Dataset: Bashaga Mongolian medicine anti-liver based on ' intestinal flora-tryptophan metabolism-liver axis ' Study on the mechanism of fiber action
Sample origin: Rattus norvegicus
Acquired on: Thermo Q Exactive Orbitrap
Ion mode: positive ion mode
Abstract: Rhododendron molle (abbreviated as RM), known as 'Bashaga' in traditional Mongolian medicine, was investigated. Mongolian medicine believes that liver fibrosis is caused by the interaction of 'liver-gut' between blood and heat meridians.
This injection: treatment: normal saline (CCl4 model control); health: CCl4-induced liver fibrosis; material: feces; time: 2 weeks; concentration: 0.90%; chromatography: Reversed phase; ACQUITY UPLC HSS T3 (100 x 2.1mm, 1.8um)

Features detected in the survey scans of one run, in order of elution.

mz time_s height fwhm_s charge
463.3050 241 3.4e5 56 -
322.2459 241 2.6e5 32 -
383.2582 241 2.4e5 9 -
161.0599 241 1.4e5 17 -
190.0865 243 2.0e6 6 -
195.1383 243 1.1e6 11 -
351.2165 243 1.1e6 54 -
135.1171 243 8.9e5 15 -
277.1435 243 8.7e5 9 -
414.3216 243 7.0e5 9 -
384.2597 243 6.9e5 9 -
397.2568 243 6.4e5 45 -
219.1018 243 6.4e5 11 -
472.3495 243 5.5e5 15 -
233.1175 243 4.2e5 9 -
407.2946 243 2.9e5 24 -
199.9757 243 2.9e5 87 -
549.3765 243 2.7e5 50 -
545.3448 243 2.7e5 45 -
439.2846 243 2.5e5 56 -
137.0963 243 2.4e5 41 -
293.1749 243 2.4e5 52 -
399.2529 243 2.4e5 9 -
205.1227 243 2.0e5 32 -
139.0755 243 1.9e5 11 -
167.9988 243 1.8e5 26 -
117.0703 243 1.5e5 28 -
367.3322 245 2.0e6 9 -
214.2532 245 1.2e6 9 -
333.2636 245 8.9e5 6 -
303.2321 245 5.1e5 66 -
427.2833 245 4.3e5 96 -
361.2378 245 4.1e5 19 -
421.2584 245 3.9e5 17 -
613.2283 245 3.8e5 22 -
387.1823 245 2.4e5 13 -
320.2302 245 2.0e5 17 -
295.1905 245 1.8e5 13 -
422.1813 247 1.7e6 7 -
150.0916 247 1.7e6 9 -
439.3575 247 1.0e6 13 1
423.3248 247 7.5e5 11 -
387.1442 247 7.3e5 11 -
301.2164 247 5.3e5 41 -
457.3677 247 4.8e5 17 -
457.2810 247 4.8e5 7 -
421.3466 247 3.5e5 11 -
611.3437 247 3.3e5 9 -
131.9745 247 2.7e5 61 -
419.2419 247 2.5e5 32 -
409.2737 247 1.9e5 17 -
345.1337 249 1.3e6 9 -
309.1600 249 1.2e6 9 -
379.2465 249 6.2e5 11 -
393.2259 249 5.0e5 56 -
359.2697 249 3.6e5 11 -
321.2064 249 1.7e5 39 -
191.1434 249 1.6e5 35 -
295.2269 252 2.0e6 26 1
353.2309 252 1.6e6 13 1
277.2164 252 1.4e6 30 1
331.2270 252 1.2e6 11 1
229.1437 252 4.7e5 11 -
313.2164 252 4.6e5 22 -
147.0443 252 3.9e5 9 -
831.2828 252 3.4e5 9 -
323.2220 252 3.3e5 24 -
433.3317 252 2.9e5 56 -
305.2114 252 2.3e5 30 -
383.2421 252 2.1e5 17 -
144.0810 252 1.8e5 9 -
125.0965 252 1.8e5 22 -
285.2215 252 1.7e5 15 -
339.1706 254 2.2e6 6 -
351.2533 254 1.9e6 11 -
267.1957 254 1.1e6 9 -
615.2342 254 1.1e6 11 -
389.1958 254 8.6e5 17 -
395.2411 254 6.9e5 32 -
325.2001 254 6.2e5 15 -
229.0400 254 4.8e5 9 -
412.2351 254 4.5e5 15 -
165.1277 254 4.1e5 15 -
221.1175 254 3.8e5 11 -
123.0443 254 3.7e5 11 -
385.2741 254 2.8e5 22 -
307.1909 254 2.7e5 33 -
231.1747 254 2.5e5 24 -
483.3108 254 2.1e5 33 -
515.2996 254 2.1e5 37 -
519.3318 254 2.0e5 17 -
155.1069 254 2.0e5 46 -
469.2950 254 1.9e5 11 -
355.2104 254 1.8e5 9 -
157.1015 254 1.6e5 15 -
549.3407 254 1.4e5 17 -
203.1798 254 1.4e5 26 -
383.3272 256 2.2e6 11 -
365.3165 256 2.1e6 11 1
277.1437 256 1.3e6 9 -
